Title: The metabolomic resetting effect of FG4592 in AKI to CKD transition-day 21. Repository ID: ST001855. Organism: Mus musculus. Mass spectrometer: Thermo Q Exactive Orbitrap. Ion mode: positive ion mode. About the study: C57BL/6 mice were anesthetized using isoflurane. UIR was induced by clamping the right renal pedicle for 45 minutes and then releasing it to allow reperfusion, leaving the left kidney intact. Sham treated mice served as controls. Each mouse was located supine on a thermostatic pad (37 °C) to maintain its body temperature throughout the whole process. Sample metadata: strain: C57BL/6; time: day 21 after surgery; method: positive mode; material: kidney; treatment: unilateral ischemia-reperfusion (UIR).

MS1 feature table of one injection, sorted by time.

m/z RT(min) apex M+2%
745.6 13.64 2.9e5 -
664.4 13.64 2.3e5 -
693.4 13.64 2.2e5 -
502.3 13.66 4.2e6 -
194.1 13.66 6.1e5 -
373.3 13.66 4.8e5 -
193.2 13.66 4.2e5 -
651.4 13.66 2.7e5 -
125.1 13.66 2.3e5 -
270.3 13.69 3.0e6 -
342.4 13.69 2.9e6 -
482.3 13.69 2.0e6 -
468.3 13.72 2.2e6 -
191.1 13.72 1.8e6 -
132.1 13.72 1.7e6 -
84.0 13.72 1.6e6 -
101.1 13.72 1.5e6 -
516.4 13.72 8.9e5 -
209.2 13.72 5.8e5 -
414.3 13.72 4.5e5 -
476.4 13.72 4.0e5 -
122.1 13.72 2.7e5 -
827.4 13.74 3.2e6 18
747.4 13.74 2.8e6 12
452.3 13.74 1.6e6 -
601.4 13.74 1.3e6 -
650.4 13.74 7.0e5 -
111.0 13.74 6.9e5 -
255.1 13.74 5.9e5 -
989.4 13.74 5.4e5 -
273.1 13.74 4.3e5 -
309.1 13.74 3.2e5 -
183.1 13.74 2.7e5 -
188.1 13.74 2.2e5 -
256.3 13.77 3.0e6 -
791.4 13.77 2.0e6 14
542.3 13.77 1.8e6 -
142.0 13.77 1.5e6 -
444.2 13.77 1.4e6 -
601.4 13.77 1.2e6 -
137.0 13.77 1.1e6 -
180.1 13.77 6.0e5 -
443.2 13.77 5.9e5 -
186.1 13.77 5.0e5 -
329.2 13.77 3.7e5 -
507.2 13.77 2.9e5 -
826.6 13.77 2.6e5 -
538.3 13.77 2.3e5 -
287.1 13.77 2.1e5 -
132.1 13.79 1.9e6 -
136.1 13.79 1.2e6 -
784.6 13.79 1.2e6 -
288.3 13.79 1.1e6 -
415.4 13.79 1.1e6 -
90.5 13.79 9.8e5 -
402.4 13.79 5.2e5 -
146.1 13.79 4.8e5 -
151.1 13.79 4.8e5 -
664.4 13.79 3.5e5 -
339.3 13.79 3.2e5 -
99.1 13.79 2.0e5 -
219.2 13.82 7.3e5 -
141.1 13.82 5.3e5 -
278.2 13.82 5.0e5 -
398.3 13.82 4.9e5 -
527.3 13.82 3.7e5 -
640.3 13.82 2.8e5 -
416.2 13.84 3.9e6 -
414.4 13.84 3.7e6 5
111.1 13.84 2.3e6 -
490.4 13.84 1.8e6 -
442.4 13.84 1.8e6 -
575.5 13.84 1.6e6 -
494.3 13.84 1.3e6 -
84.1 13.84 1.1e6 -
170.1 13.84 1.1e6 -
468.4 13.84 9.7e5 -
568.3 13.84 9.3e5 -
114.1 13.84 8.8e5 -
132.0 13.84 7.6e5 -
130.1 13.84 6.3e5 -
112.5 13.84 5.6e5 -
671.5 13.84 5.5e5 -
209.0 13.84 5.5e5 -
354.3 13.84 4.9e5 -
757.6 13.84 4.2e5 -
158.2 13.84 3.4e5 -
370.4 13.84 3.2e5 -
225.0 13.84 2.9e5 -
574.5 13.84 2.4e5 -
163.0 13.84 2.3e5 -
100.5 13.84 2.2e5 -
762.6 13.84 2.1e5 -
169.1 13.84 2.0e5 -
460.3 13.87 4.1e6 -
118.1 13.87 3.6e6 -
432.2 13.87 2.0e6 -
119.1 13.87 1.1e6 -
453.2 13.87 1.0e6 -
510.4 13.87 7.1e5 -
